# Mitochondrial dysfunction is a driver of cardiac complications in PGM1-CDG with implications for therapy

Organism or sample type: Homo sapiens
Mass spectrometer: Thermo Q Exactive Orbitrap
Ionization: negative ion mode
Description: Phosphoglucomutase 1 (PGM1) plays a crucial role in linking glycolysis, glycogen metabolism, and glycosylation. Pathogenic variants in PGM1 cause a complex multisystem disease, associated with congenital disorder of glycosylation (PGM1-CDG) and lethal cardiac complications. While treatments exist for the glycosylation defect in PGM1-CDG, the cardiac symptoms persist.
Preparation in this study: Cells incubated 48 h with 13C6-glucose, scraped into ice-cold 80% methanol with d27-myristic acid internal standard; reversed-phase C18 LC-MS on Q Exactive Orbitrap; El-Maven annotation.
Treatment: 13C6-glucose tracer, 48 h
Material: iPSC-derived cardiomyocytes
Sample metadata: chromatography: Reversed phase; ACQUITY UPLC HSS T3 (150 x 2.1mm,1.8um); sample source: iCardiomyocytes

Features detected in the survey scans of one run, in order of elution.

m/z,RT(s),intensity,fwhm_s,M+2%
196.092,566,6.0e5,36,-
300.127,567,1.4e6,51,-
87.009,568,1.4e7,5,-
235.974,568,6.2e6,13,-
140.012,568,1.5e6,102,-
317.976,568,1.2e6,47,-
208.950,569,9.7e5,42,-
280.168,569,7.9e5,25,-
316.978,570,7.6e5,42,-
260.975,570,7.0e5,22,-
236.971,570,4.2e6,46,-
271.940,570,6.9e5,49,-
173.046,570,4.9e5,49,-
234.976,571,1.1e7,29,-
307.079,571,9.2e6,5,-
178.973,571,5.6e6,39,-
114.934,572,2.3e6,157,-
134.047,572,1.0e6,235,-
130.944,572,9.5e6,20,-
235.974,573,5.6e6,38,-
80.917,573,8.2e5,14,-
158.939,573,5.7e5,106,-
78.919,574,7.6e5,14,-
307.079,576,1.6e7,5,-
91.031,576,1.4e6,13,-
119.035,576,7.2e6,79,-
127.015,576,4.8e5,136,-
234.029,579,1.7e6,22,-
346.295,579,6.1e5,98,-
100.004,580,5.4e5,121,-
306.067,581,5.5e5,20,-
220.093,581,1.1e6,15,-
307.074,581,6.5e5,6,-
362.993,581,5.6e5,17,-
619.181,581,5.2e5,8,-
311.093,582,8.5e6,17,-
330.064,582,5.8e6,19,4
404.053,582,2.9e6,17,-
406.060,582,1.9e6,16,-
332.071,582,1.9e6,17,-
333.075,582,7.7e5,18,-
274.095,582,6.0e5,15,-
428.042,582,5.7e5,21,-
639.156,582,4.8e5,12,50
328.058,583,9.2e6,18,4
312.096,583,3.5e6,16,-
615.168,583,1.7e6,9,-
613.161,583,1.3e6,8,-
313.100,583,1.3e6,16,-
617.174,583,1.2e6,10,-
272.089,583,1.0e6,16,-
426.035,583,8.3e5,22,-
304.060,583,6.6e5,13,-
408.066,583,6.1e5,18,-
105.019,583,6.1e5,52,-
406.001,583,5.7e5,13,-
635.142,583,5.4e5,11,-
312.085,583,9.4e5,16,-
637.149,583,7.0e5,12,-
362.129,583,4.9e5,17,-
159.103,584,8.9e5,161,-
360.123,584,7.2e5,22,-
98.025,584,7.4e5,149,-
92.975,584,4.9e5,42,-
146.046,586,2.9e6,120,-
110.985,586,2.9e6,18,-
149.056,586,1.3e6,17,-
354.060,587,4.6e5,20,-
206.968,588,1.5e6,38,-
169.062,588,5.4e5,192,-
148.053,589,5.5e5,55,-
234.976,590,8.7e6,37,-
72.993,590,1.0e6,57,-
116.035,590,7.5e5,36,-
222.999,590,5.5e5,40,-
239.871,591,4.5e5,115,-
238.870,591,8.0e5,112,-
216.854,591,6.8e5,94,-
92.035,592,1.3e7,9,-
155.002,592,1.1e7,54,-
117.929,592,5.0e6,51,-
127.001,592,2.5e6,179,-
237.871,592,7.7e5,108,-
144.967,592,5.4e5,38,-
240.871,593,1.2e6,49,-
130.944,594,1.1e7,21,-
75.009,594,3.1e6,145,-
242.873,594,4.4e5,46,-
160.062,594,3.6e6,13,16
171.030,594,1.8e6,89,-
201.026,594,1.4e6,105,-
296.056,594,7.1e5,21,-
179.056,594,7.0e5,146,-
184.986,594,6.6e5,64,-
223.020,595,2.3e6,260,-
265.042,598,1.4e6,20,-
181.947,599,1.5e6,20,-
188.018,599,1.3e6,21,-
237.950,599,9.5e5,20,-
177.012,599,5.5e5,19,-
130.944,604,1.0e7,2,-
143.991,606,4.7e6,21,-
133.992,607,1.4e6,16,-
326.193,608,2.1e6,17,-
376.208,608,4.5e5,17,-
146.966,609,6.9e6,16,-
171.986,609,4.0e6,21,-
124.984,609,3.1e6,16,-
161.914,609,9.6e6,20,-
159.919,609,5.3e5,19,-
159.965,610,1.1e6,19,-
162.914,610,1.1e6,19,-
130.944,611,1.0e7,5,-
133.061,614,1.9e6,15,-
174.996,614,2.6e6,10,-
130.051,614,1.3e6,19,-
135.068,614,6.6e5,15,-
229.012,614,4.7e5,15,-
172.022,617,6.4e6,5,-
130.944,618,1.2e7,8,-
155.002,620,8.8e6,5,-
254.025,621,8.3e5,18,-
187.996,621,8.2e5,16,-
117.929,623,4.1e6,19,-
203.027,623,3.2e6,13,-
216.048,623,1.1e6,16,-
204.904,623,9.5e5,158,-
130.944,623,1.1e7,6,-
172.022,623,7.7e6,6,-
89.016,623,2.9e6,17,-
209.978,623,1.4e6,16,-
671.132,624,6.2e5,12,-
672.135,624,3.0e6,14,12
669.627,624,8.4e5,8,-
667.118,625,3.9e6,13,16
186.007,625,8.3e5,16,-
662.102,625,5.2e5,13,-
200.017,626,3.0e6,21,-
172.001,627,7.7e6,7,-
130.944,628,1.2e7,2,-
155.002,628,8.6e6,7,-
119.035,628,6.6e6,20,-
194.095,629,9.6e5,60,-
172.001,630,8.8e6,3,-
130.944,631,1.2e7,5,-
199.038,631,5.9e5,15,-
142.051,632,9.5e5,19,-
90.019,635,1.5e7,3,-
104.043,635,1.3e6,90,-
201.904,635,6.3e5,137,-
281.998,635,5.6e5,17,-
172.001,635,1.3e7,15,-
117.929,635,4.5e6,34,-
198.905,635,6.1e5,151,-
156.001,635,5.4e5,252,-
254.004,637,2.0e6,17,-
170.998,637,6.2e5,19,-
401.130,638,4.7e5,135,-
100.934,638,7.2e6,95,-
159.894,639,1.3e6,217,-
202.903,639,7.5e5,152,-
168.991,639,4.7e5,20,-
155.002,639,1.1e7,48,-
185.043,639,4.2e6,100,-
162.894,639,2.1e6,235,-
145.062,639,1.9e6,165,-
174.114,639,1.1e6,217,-
164.896,639,8.7e5,172,-
158.893,639,7.5e5,93,-
173.910,639,5.4e5,211,-
139.038,639,4.4e5,48,-
130.944,640,1.4e7,8,-
119.035,643,6.6e6,16,-
132.924,643,4.6e6,89,-
99.926,643,2.9e6,241,-
213.038,644,1.3e6,49,-
156.895,644,1.2e6,230,-
161.894,644,9.7e5,170,-
96.970,653,1.6e7,9,-
182.997,653,8.0e5,61,-
295.042,654,4.4e6,17,8
169.012,658,1.1e7,32,3
160.893,658,1.4e6,221,-
147.020,658,1.2e6,290,-
251.015,658,1.2e6,60,-
162.020,658,1.0e6,49,-
150.056,658,1.0e6,212,-
176.909,658,8.0e5,213,-
168.067,658,7.3e5,165,-
158.893,658,6.9e5,11,-
174.020,658,5.1e5,67,-
170.911,658,4.6e5,216,-
130.944,658,1.3e7,13,-
100.934,658,6.7e6,10,-
158.119,658,6.0e6,219,-
197.007,658,4.3e6,47,-
116.921,658,4.1e6,158,-
117.919,658,1.0e6,250,-
136.040,658,9.3e5,258,-
174.908,658,5.3e5,218,-
